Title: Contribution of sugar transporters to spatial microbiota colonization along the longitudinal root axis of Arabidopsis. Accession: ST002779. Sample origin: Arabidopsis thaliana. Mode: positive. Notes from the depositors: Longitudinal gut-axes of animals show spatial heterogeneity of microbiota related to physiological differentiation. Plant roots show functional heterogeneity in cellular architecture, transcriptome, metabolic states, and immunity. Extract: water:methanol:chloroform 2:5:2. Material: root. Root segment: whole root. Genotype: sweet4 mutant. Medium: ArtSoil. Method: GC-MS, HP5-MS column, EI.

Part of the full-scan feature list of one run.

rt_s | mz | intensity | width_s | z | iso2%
1015 | 243.0 | 2.5e3 | 3 | - | -
1015 | 159.0 | 2.4e3 | 3 | - | -
1015 | 92.0 | 2.4e3 | 2 | - | -
1015 | 161.0 | 2.2e3 | 2 | - | -
1015 | 107.1 | 1.0e4 | 2 | - | -
1015 | 91.0 | 8.3e3 | 2 | - | -
1015 | 335.2 | 6.9e3 | 2 | 1 | -
1015 | 163.1 | 3.9e3 | 2 | - | -
1015 | 116.0 | 3.0e3 | 5 | - | -
1015 | 185.0 | 2.5e3 | 6 | - | -
1015 | 119.0 | 4.3e3 | 4 | - | -
1015 | 101.0 | 4.0e3 | 3 | - | -
1015 | 357.1 | 3.1e3 | 2 | 1 | -
1015 | 227.0 | 2.0e3 | 3 | - | -
1016 | 84.0 | 3.2e3 | 8 | - | -
1016 | 222.1 | 2.8e3 | 2 | - | -
1016 | 339.3 | 1.3e4 | 2 | 1 | 11
1016 | 199.1 | 3.2e3 | 6 | - | -
1017 | 202.1 | 2.5e3 | 3 | - | -
1017 | 337.2 | 7.0e3 | 2 | 1 | -
1017 | 89.0 | 2.6e3 | 3 | - | -
1017 | 178.1 | 2.4e3 | 1 | - | -
1018 | 262.1 | 6.9e3 | 2 | 1 | -
1018 | 170.0 | 2.0e3 | 3 | - | -
1018 | 217.1 | 1.5e4 | 3 | - | -
1018 | 394.2 | 4.2e3 | 2 | - | -
1018 | 393.2 | 3.7e3 | 2 | - | -
1018 | 305.1 | 3.4e3 | 2 | - | -
1018 | 221.0 | 3.2e3 | 3 | - | -
1018 | 336.1 | 3.0e3 | 2 | - | -
1018 | 395.1 | 2.6e3 | 2 | - | -
1018 | 364.2 | 5.3e3 | 2 | - | -
1018 | 189.0 | 4.6e3 | 2 | - | -
1018 | 365.2 | 2.6e3 | 2 | - | -
1018 | 277.1 | 2.6e3 | 2 | - | -
1018 | 172.0 | 2.2e3 | 3 | - | -
1018 | 219.0 | 2.1e3 | 3 | - | -
1018 | 231.0 | 1.9e3 | 2 | - | -
1018 | 306.1 | 1.9e3 | 2 | - | -
1018 | 114.0 | 2.0e3 | 2 | - | -
1019 | 357.2 | 9.6e3 | 2 | 1 | 18
1023 | 101.0 | 6.0e3 | 2 | - | -
1023 | 174.1 | 5.8e3 | 2 | - | -
1023 | 171.1 | 1.5e4 | 2 | 1 | -
1023 | 84.1 | 1.4e4 | 2 | - | -
1023 | 72.1 | 1.4e4 | 2 | - | -
1023 | 85.1 | 1.3e4 | 2 | - | -
1023 | 61.0 | 1.2e4 | 2 | 1 | 9
1023 | 105.0 | 1.1e4 | 2 | - | -
1023 | 89.0 | 1.1e4 | 2 | - | -
1023 | 99.1 | 1.1e4 | 2 | - | -
1023 | 70.1 | 9.6e3 | 2 | - | -
1023 | 135.1 | 8.7e3 | 2 | - | -
1023 | 93.0 | 7.1e3 | 2 | - | -
1023 | 107.0 | 6.4e3 | 2 | - | -
1023 | 96.1 | 6.4e3 | 2 | - | -
1023 | 311.2 | 6.3e3 | 1 | - | -
1023 | 121.1 | 6.3e3 | 2 | - | -
1023 | 213.1 | 6.3e3 | 2 | - | -
1023 | 154.1 | 6.2e3 | 2 | - | -
1023 | 115.0 | 6.0e3 | 2 | - | -
1023 | 125.1 | 5.9e3 | 2 | - | -
1023 | 68.1 | 5.5e3 | 2 | - | -
1023 | 87.0 | 4.7e3 | 2 | - | -
1023 | 144.1 | 4.7e3 | 1 | - | -
1023 | 123.1 | 4.4e3 | 2 | - | -
1023 | 86.0 | 4.0e3 | 2 | - | -
1023 | 110.0 | 3.8e3 | 2 | - | -
1023 | 339.2 | 3.6e3 | 2 | - | -
1023 | 312.3 | 2.5e3 | 2 | - | -
1023 | 88.0 | 2.3e3 | 2 | - | -
1023 | 90.0 | 2.1e3 | 2 | - | -
1023 | 266.2 | 1.8e3 | 2 | - | -
1023 | 175.0 | 1.8e3 | 2 | - | -
1023 | 271.2 | 1.2e4 | 2 | - | -
1023 | 109.1 | 1.2e4 | 2 | - | -
1023 | 241.1 | 1.1e4 | 2 | - | -
1023 | 215.1 | 1.1e4 | 2 | - | -
1023 | 112.1 | 9.4e3 | 2 | - | -
1023 | 188.1 | 9.3e3 | 2 | - | -
1023 | 327.3 | 8.9e3 | 2 | 1 | -
1023 | 173.1 | 7.9e3 | 2 | - | -
1023 | 199.1 | 6.9e3 | 2 | - | -
1023 | 229.1 | 6.6e3 | 2 | - | -
1023 | 157.1 | 6.3e3 | 2 | - | -
1023 | 82.1 | 5.4e3 | 2 | - | -
1023 | 285.2 | 5.2e3 | 2 | - | -
1023 | 223.2 | 5.1e3 | 2 | - | -
1023 | 355.3 | 4.9e3 | 2 | - | -
1023 | 283.2 | 4.6e3 | 2 | - | -
1023 | 269.1 | 4.5e3 | 2 | - | -
1023 | 139.1 | 3.3e3 | 2 | - | -
1023 | 210.1 | 3.3e3 | 2 | - | -
1023 | 216.1 | 3.2e3 | 2 | - | -
1023 | 167.1 | 2.6e3 | 2 | - | -
1023 | 140.1 | 2.3e3 | 2 | - | -
1023 | 200.0 | 2.0e3 | 3 | - | -
1023 | 124.0 | 2.0e3 | 2 | - | -
1023 | 237.2 | 1.8e3 | 2 | - | -
1023 | 273.1 | 2.4e3 | 2 | - | -
